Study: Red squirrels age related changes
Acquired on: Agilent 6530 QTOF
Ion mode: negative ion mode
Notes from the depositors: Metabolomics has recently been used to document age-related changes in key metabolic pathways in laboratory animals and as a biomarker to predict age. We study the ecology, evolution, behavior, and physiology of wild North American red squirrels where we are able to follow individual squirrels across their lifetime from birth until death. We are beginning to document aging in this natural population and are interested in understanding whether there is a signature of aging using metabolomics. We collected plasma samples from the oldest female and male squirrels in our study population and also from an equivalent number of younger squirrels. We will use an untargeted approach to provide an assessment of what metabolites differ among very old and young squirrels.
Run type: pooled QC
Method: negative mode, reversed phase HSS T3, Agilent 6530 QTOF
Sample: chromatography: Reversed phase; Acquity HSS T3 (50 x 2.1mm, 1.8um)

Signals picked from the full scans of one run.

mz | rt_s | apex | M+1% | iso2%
145.098 | 32 | 1.5e3 | - | -
514.893 | 32 | 8.0e3 | - | -
582.880 | 32 | 7.5e3 | - | -
650.868 | 32 | 7.2e3 | - | -
446.905 | 32 | 5.8e3 | - | -
854.832 | 32 | 3.7e3 | - | -
568.904 | 32 | 3.2e3 | - | -
704.877 | 32 | 2.4e3 | - | -
199.070 | 32 | 2.0e3 | - | -
764.848 | 32 | 1.4e3 | - | -
658.892 | 33 | 4.0e3 | - | -
726.878 | 33 | 3.2e3 | - | -
674.982 | 33 | 2.7e3 | - | -
335.045 | 33 | 1.5e3 | - | -
400.909 | 33 | 7.6e3 | - | -
332.922 | 33 | 5.9e3 | - | -
264.933 | 33 | 3.3e3 | - | -
794.866 | 33 | 3.1e3 | - | -
128.960 | 34 | 1.4e3 | - | -
580.867 | 34 | 8.2e3 | - | -
422.836 | 35 | 9.7e3 | - | -
414.805 | 35 | 9.0e3 | - | -
550.779 | 35 | 8.4e3 | - | -
480.795 | 35 | 8.2e3 | - | -
540.750 | 35 | 7.4e3 | - | -
412.807 | 35 | 7.1e3 | - | -
542.747 | 35 | 5.9e3 | - | -
358.844 | 35 | 5.8e3 | - | -
484.790 | 35 | 4.8e3 | - | -
556.727 | 35 | 2.6e3 | - | -
472.763 | 35 | 8.5e3 | - | -
160.915 | 35 | 7.9e3 | - | -
600.705 | 35 | 6.5e3 | - | -
338.785 | 36 | 7.8e3 | - | -
334.792 | 36 | 7.4e3 | - | -
222.868 | 36 | 6.1e3 | - | -
394.747 | 36 | 5.1e3 | - | -
396.745 | 36 | 4.9e3 | - | -
96.923 | 36 | 5.8e3 | - | -
118.052 | 37 | 8.1e3 | - | -
388.712 | 37 | 7.2e3 | - | -
124.008 | 37 | 7.2e3 | - | -
330.754 | 37 | 7.2e3 | - | -
382.722 | 37 | 6.1e3 | - | -
284.776 | 37 | 4.7e3 | - | -
286.773 | 37 | 3.8e3 | - | -
214.837 | 37 | 3.2e3 | - | -
110.861 | 38 | 1.5e3 | - | -
210.066 | 39 | 8.9e3 | - | -
165.040 | 39 | 7.2e3 | - | -
152.049 | 39 | 5.6e3 | - | -
148.061 | 39 | 3.0e3 | - | -
108.903 | 39 | 2.2e3 | - | -
225.988 | 39 | 1.6e3 | - | -
158.043 | 40 | 4.7e3 | - | -
189.087 | 40 | 4.6e3 | - | -
88.041 | 40 | 4.4e3 | - | -
137.034 | 40 | 4.0e3 | - | -
75.010 | 40 | 2.4e3 | - | -
245.046 | 40 | 2.3e3 | - | -
103.004 | 40 | 2.0e3 | - | -
113.023 | 40 | 1.5e3 | - | -
88.989 | 40 | 7.1e3 | - | -
371.118 | 41 | 8.8e3 | 20 | -
447.064 | 41 | 7.9e3 | - | -
229.051 | 41 | 7.3e3 | - | -
161.008 | 41 | 6.6e3 | - | -
132.032 | 41 | 5.9e3 | - | -
285.082 | 41 | 5.5e3 | - | -
162.838 | 41 | 5.3e3 | - | -
552.959 | 41 | 5.2e3 | - | -
628.153 | 41 | 4.2e3 | - | -
403.955 | 41 | 4.0e3 | - | -
597.095 | 41 | 3.7e3 | - | -
283.060 | 41 | 3.4e3 | - | -
469.043 | 41 | 3.3e3 | - | -
354.044 | 41 | 3.3e3 | - | -
71.015 | 41 | 2.5e3 | - | -
117.021 | 41 | 2.4e3 | - | -
355.082 | 41 | 2.4e3 | - | -
332.067 | 41 | 2.4e3 | - | -
257.059 | 41 | 2.0e3 | - | -
226.062 | 41 | 1.9e3 | - | -
164.835 | 41 | 1.9e3 | - | -
759.147 | 41 | 1.9e3 | - | -
99.009 | 41 | 1.8e3 | - | -
114.054 | 41 | 1.7e3 | - | -
203.099 | 41 | 1.7e3 | - | -
761.143 | 41 | 1.7e3 | - | -
197.026 | 41 | 1.3e3 | - | -
493.003 | 41 | 9.4e3 | 18 | 107
190.972 | 41 | 8.9e3 | - | -
291.081 | 41 | 6.8e3 | - | -
533.170 | 41 | 5.7e3 | - | -
126.019 | 41 | 5.3e3 | - | -
288.039 | 41 | 5.1e3 | - | -
324.092 | 41 | 5.0e3 | - | -
131.039 | 41 | 4.9e3 | - | -
177.040 | 41 | 4.6e3 | - | -
701.191 | 41 | 4.4e3 | - | -
351.058 | 41 | 4.2e3 | - | -
401.957 | 41 | 4.2e3 | - | -
265.057 | 41 | 3.8e3 | - | -
550.962 | 41 | 3.8e3 | - | -
269.055 | 41 | 3.7e3 | - | -
497.001 | 41 | 3.3e3 | - | -
214.068 | 41 | 3.2e3 | - | -
611.142 | 41 | 3.0e3 | - | -
387.116 | 41 | 2.8e3 | - | -
313.062 | 41 | 2.7e3 | - | -
212.953 | 41 | 2.6e3 | - | -
554.959 | 41 | 2.4e3 | - | -
201.988 | 41 | 2.4e3 | - | -
461.917 | 41 | 2.2e3 | - | -
459.915 | 41 | 2.1e3 | - | -
228.965 | 41 | 1.8e3 | - | -
610.918 | 41 | 1.8e3 | - | -
703.188 | 41 | 1.6e3 | - | -
220.935 | 41 | 1.6e3 | - | -
608.924 | 41 | 1.3e3 | - | -
163.058 | 42 | 6.0e3 | - | -
160.061 | 42 | 4.7e3 | - | -
273.068 | 42 | 2.4e3 | - | -
127.039 | 42 | 2.0e3 | - | -
205.067 | 42 | 1.9e3 | - | -
164.975 | 42 | 1.8e3 | - | -
404.102 | 42 | 1.5e3 | - | -
463.913 | 42 | 1.4e3 | - | -
116.035 | 42 | 7.5e3 | - | -
284.913 | 42 | 4.1e3 | - | -
142.993 | 42 | 2.4e3 | - | -
288.114 | 42 | 1.3e3 | - | -
140.996 | 43 | 6.1e3 | - | -
116.070 | 43 | 4.7e3 | - | -
201.802 | 43 | 3.7e3 | - | -
170.994 | 43 | 3.2e3 | - | -
340.873 | 43 | 3.0e3 | - | -
57.036 | 43 | 1.9e3 | - | -
464.075 | 43 | 1.5e3 | - | -
174.041 | 43 | 7.8e3 | - | -
330.917 | 43 | 7.3e3 | - | -
386.879 | 43 | 4.5e3 | - | -
308.934 | 43 | 4.2e3 | - | -
388.875 | 43 | 4.0e3 | - | -
460.947 | 43 | 3.3e3 | - | -
301.021 | 43 | 3.2e3 | - | -
982.992 | 43 | 2.5e3 | 28 | -
264.960 | 43 | 2.5e3 | - | -
193.815 | 43 | 1.9e3 | - | -
446.834 | 43 | 1.3e3 | - | -
555.111 | 44 | 2.6e3 | - | -
855.027 | 44 | 9.0e3 | 25 | -
877.010 | 44 | 6.7e3 | - | -
684.984 | 44 | 5.7e3 | 25 | -
506.952 | 44 | 5.4e3 | - | -
616.997 | 44 | 2.9e3 | - | -
442.986 | 44 | 2.8e3 | - | -
996.960 | 44 | 2.5e3 | - | -
898.989 | 44 | 2.5e3 | 37 | -
566.909 | 44 | 1.7e3 | - | -
833.044 | 44 | 1.6e3 | - | -
656.100 | 44 | 1.5e3 | - | -
920.972 | 44 | 1.3e3 | - | -
522.931 | 44 | 1.3e3 | - | -
546.960 | 45 | 8.6e3 | - | -
347.023 | 45 | 5.9e3 | - | -
302.998 | 45 | 5.6e3 | 14 | -
760.964 | 45 | 5.6e3 | 28 | -
738.984 | 45 | 4.4e3 | 20 | -
213.001 | 45 | 3.9e3 | - | -
568.940 | 45 | 3.4e3 | 24 | -
538.988 | 45 | 2.2e3 | - | -
315.885 | 45 | 2.1e3 | - | -
279.907 | 45 | 1.8e3 | - | -
558.005 | 45 | 1.6e3 | - | -
678.977 | 45 | 1.6e3 | - | -
317.886 | 45 | 1.5e3 | - | -
425.077 | 45 | 1.5e3 | - | -
666.911 | 45 | 1.4e3 | - | -
324.980 | 45 | 3.5e3 | - | -
430.920 | 45 | 2.7e3 | - | -
369.004 | 45 | 2.6e3 | - | -
457.943 | 45 | 1.3e3 | - | -
354.933 | 46 | 3.2e3 | - | -
382.940 | 46 | 1.6e3 | - | -
260.022 | 46 | 3.2e3 | - | -
390.907 | 46 | 2.5e3 | - | -
412.890 | 46 | 2.0e3 | - | -
452.904 | 46 | 1.5e3 | - | -
390.984 | 46 | 1.5e3 | - | -
154.918 | 47 | 5.6e3 | - | -
151.007 | 47 | 3.7e3 | - | -
259.008 | 47 | 1.7e3 | - | -
212.876 | 47 | 1.7e3 | - | -
195.048 | 47 | 1.7e3 | - | -
387.112 | 47 | 1.6e3 | - | -
283.066 | 47 | 1.3e3 | - | -
324.094 | 47 | 1.3e3 | - | -
281.037 | 47 | 4.5e3 | - | -
156.915 | 47 | 2.4e3 | - | -
204.986 | 47 | 1.9e3 | - | -
234.858 | 47 | 1.8e3 | - | -
236.856 | 47 | 1.3e3 | - | -
207.050 | 48 | 2.8e3 | - | -
133.118 | 48 | 2.0e3 | - | -
176.901 | 48 | 1.8e3 | - | -
102.957 | 48 | 1.6e3 | - | -
134.865 | 48 | 1.6e3 | - | -
226.062 | 48 | 1.4e3 | - | -
164.947 | 48 | 5.3e3 | - | -
212.954 | 48 | 2.1e3 | - | -
234.861 | 48 | 1.8e3 | - | -
206.002 | 48 | 1.6e3 | - | -
280.040 | 48 | 1.4e3 | - | -
148.043 | 49 | 4.3e3 | - | -
171.006 | 49 | 2.1e3 | - | -
166.018 | 49 | 4.4e3 | - | -
274.946 | 49 | 1.7e3 | - | -
245.029 | 50 | 2.1e3 | - | -
199.024 | 50 | 4.8e3 | - | -
213.889 | 50 | 4.4e3 | - | -
256.981 | 50 | 2.9e3 | - | -
215.886 | 50 | 2.7e3 | - | -
316.959 | 50 | 1.5e3 | - | -
144.030 | 51 | 9.2e3 | - | -
258.998 | 51 | 7.6e3 | - | -
157.017 | 51 | 4.1e3 | - | -
266.932 | 51 | 2.9e3 | - | -
255.985 | 51 | 2.0e3 | - | -
256.044 | 51 | 1.4e3 | - | -
318.958 | 51 | 1.4e3 | - | -
201.988 | 51 | 1.3e3 | - | -
276.960 | 51 | 1.3e3 | - | -
160.842 | 52 | 5.5e3 | - | -
288.915 | 52 | 2.3e3 | - | -
342.969 | 52 | 1.7e3 | - | -
320.987 | 52 | 5.0e3 | - | -
371.011 | 52 | 2.1e3 | - | -
171.011 | 52 | 1.9e3 | - | -
85.030 | 52 | 1.8e3 | - | -
342.974 | 52 | 1.8e3 | - | -
425.067 | 52 | 1.5e3 | - | -
186.044 | 53 | 8.4e3 | - | -
444.996 | 53 | 3.1e3 | - | -
193.069 | 53 | 2.5e3 | - | -
260.997 | 53 | 2.3e3 | - | -
221.009 | 53 | 1.6e3 | - | -
221.074 | 53 | 1.3e3 | - | -
131.041 | 53 | 5.3e3 | - | -
229.048 | 53 | 1.6e3 | - | -
216.038 | 54 | 2.5e3 | - | -
351.057 | 54 | 2.3e3 | - | -
221.014 | 54 | 1.6e3 | - | -
308.098 | 54 | 8.8e3 | 17 | 6
185.994 | 54 | 8.8e3 | - | -
218.067 | 54 | 6.9e3 | - | -
166.011 | 54 | 2.6e3 | - | -
305.943 | 54 | 2.2e3 | - | -
360.002 | 54 | 2.0e3 | - | -
298.008 | 54 | 1.9e3 | - | -
243.962 | 54 | 1.4e3 | - | -
247.985 | 55 | 8.9e3 | - | -
164.012 | 55 | 5.7e3 | - | -
296.043 | 55 | 3.8e3 | - | -
116.067 | 55 | 3.5e3 | - | -
352.062 | 55 | 3.4e3 | - | -
372.105 | 55 | 2.7e3 | - | -
187.992 | 55 | 2.6e3 | - | -
342.045 | 55 | 1.8e3 | - | -
273.075 | 55 | 1.8e3 | - | -
399.010 | 55 | 1.5e3 | - | -
68.996 | 55 | 1.3e3 | - | -
257.028 | 55 | 7.6e3 | - | -
367.938 | 55 | 1.3e3 | - | -
116.035 | 56 | 8.5e3 | - | -
264.968 | 56 | 5.9e3 | - | -
264.072 | 56 | 1.6e3 | - | -
224.970 | 56 | 6.7e3 | - | -
285.062 | 56 | 2.5e3 | - | -
341.031 | 56 | 2.0e3 | - | -
233.029 | 56 | 1.7e3 | - | -
359.037 | 56 | 1.6e3 | - | -
281.044 | 57 | 5.5e3 | - | -
158.046 | 57 | 2.5e3 | - | -
283.051 | 57 | 1.7e3 | - | -
127.036 | 57 | 2.9e3 | - | -
171.023 | 57 | 2.3e3 | - | -
216.041 | 57 | 2.1e3 | - | -
175.025 | 58 | 9.3e3 | - | -
137.034 | 58 | 2.8e3 | - | -
160.061 | 58 | 2.7e3 | - | -
263.030 | 58 | 2.2e3 | - | -
238.030 | 58 | 1.8e3 | - | -
177.040 | 58 | 1.8e3 | - | -
404.092 | 58 | 1.6e3 | - | -
300.019 | 58 | 1.4e3 | - | -
163.060 | 58 | 3.3e3 | - | -
181.063 | 58 | 1.3e3 | - | -
333.093 | 59 | 4.6e3 | 24 | -
292.080 | 59 | 2.5e3 | - | -
146.044 | 59 | 2.3e3 | - | -
159.031 | 59 | 2.0e3 | - | -
300.015 | 59 | 1.6e3 | - | -
189.041 | 59 | 9.6e3 | - | -
174.040 | 59 | 7.4e3 | - | -
188.054 | 59 | 7.2e3 | - | -
202.045 | 59 | 5.2e3 | - | -
335.051 | 59 | 2.9e3 | - | -
286.968 | 59 | 2.9e3 | - | -
159.029 | 59 | 2.6e3 | - | -
263.034 | 59 | 2.2e3 | - | -
169.021 | 59 | 1.5e3 | - | -
416.060 | 59 | 1.4e3 | - | -
243.967 | 59 | 1.3e3 | - | -
357.105 | 60 | 3.8e3 | - | -
325.019 | 60 | 3.5e3 | - | -
323.007 | 60 | 2.0e3 | - | -
379.087 | 60 | 1.9e3 | - | -
247.033 | 60 | 1.8e3 | - | -
354.934 | 61 | 1.5e3 | - | -
342.050 | 61 | 1.4e3 | - | -
342.044 | 61 | 1.5e3 | - | -
264.988 | 62 | 6.8e3 | 11 | -
359.049 | 62 | 5.2e3 | 16 | -
381.031 | 62 | 4.6e3 | - | -
333.960 | 62 | 1.9e3 | - | -
71.015 | 62 | 1.8e3 | - | -
227.017 | 62 | 1.7e3 | - | -
62.992 | 62 | 1.5e3 | - | -
270.962 | 62 | 3.7e3 | - | -
448.993 | 62 | 2.7e3 | 17 | -
421.000 | 62 | 1.9e3 | - | -
644.930 | 62 | 1.7e3 | - | -
272.960 | 62 | 1.6e3 | - | -
738.989 | 62 | 1.5e3 | - | -
524.979 | 63 | 8.0e3 | 16 | 13
332.951 | 63 | 6.1e3 | - | -
619.038 | 63 | 5.3e3 | 24 | -
546.960 | 63 | 3.0e3 | 20 | -
435.958 | 63 | 2.5e3 | 41 | -
641.019 | 63 | 2.4e3 | 29 | 17
289.985 | 63 | 2.1e3 | - | -
420.997 | 63 | 2.1e3 | 26 | -
194.927 | 63 | 2.0e3 | - | -
760.970 | 63 | 1.4e3 | - | -
216.909 | 63 | 5.1e3 | - | -
430.919 | 63 | 4.4e3 | - | -
194.929 | 63 | 1.9e3 | - | -
290.987 | 63 | 1.8e3 | - | -
250.976 | 64 | 3.7e3 | - | -
259.006 | 64 | 3.2e3 | - | -
130.051 | 64 | 1.9e3 | - | -
213.001 | 64 | 2.4e3 | - | -
113.020 | 65 | 2.5e3 | - | -
129.023 | 65 | 4.9e3 | - | -
174.014 | 66 | 1.4e3 | - | -
169.045 | 66 | 3.3e3 | - | -
175.023 | 66 | 2.0e3 | - | -
171.009 | 67 | 4.2e3 | 12 | -
217.031 | 67 | 3.5e3 | - | -
118.942 | 67 | 3.1e3 | - | -
203.020 | 67 | 1.9e3 | - | -
254.980 | 67 | 1.6e3 | - | -
247.043 | 67 | 1.4e3 | - | -
268.077 | 67 | 2.5e3 | - | -
189.039 | 67 | 2.3e3 | - | -
280.046 | 67 | 1.5e3 | - | -
154.918 | 68 | 2.8e3 | - | -
305.044 | 68 | 2.5e3 | 27 | -
335.058 | 68 | 1.4e3 | - | -
238.891 | 68 | 1.3e3 | - | -
164.946 | 69 | 5.2e3 | - | -
165.039 | 69 | 1.4e3 | - | -
131.035 | 69 | 1.4e3 | - | -
201.801 | 69 | 1.4e3 | - | -
236.968 | 70 | 7.3e3 | - | -
137.035 | 70 | 2.3e3 | - | -
174.976 | 71 | 3.5e3 | - | -
277.859 | 71 | 2.5e3 | - | -
258.952 | 71 | 1.9e3 | - | -
229.034 | 71 | 1.7e3 | - | -
257.028 | 71 | 1.5e3 | - | -
279.859 | 72 | 2.4e3 | - | -
167.003 | 72 | 2.2e3 | - | -
279.858 | 72 | 2.2e3 | - | -
248.991 | 73 | 2.1e3 | - | -
240.045 | 73 | 2.2e3 | - | -
247.985 | 74 | 6.7e3 | - | -
129.031 | 74 | 5.2e3 | - | -
290.875 | 74 | 4.3e3 | 11 | 30
196.022 | 74 | 3.5e3 | 20 | -
185.994 | 74 | 3.4e3 | - | -
396.115 | 74 | 1.6e3 | - | -
187.992 | 74 | 1.5e3 | - | -
257.074 | 74 | 1.4e3 | - | -
288.877 | 74 | 4.7e3 | - | -
308.098 | 74 | 2.4e3 | - | -
164.012 | 74 | 1.7e3 | - | -
372.104 | 74 | 1.6e3 | 22 | -
280.062 | 75 | 2.0e3 | - | -
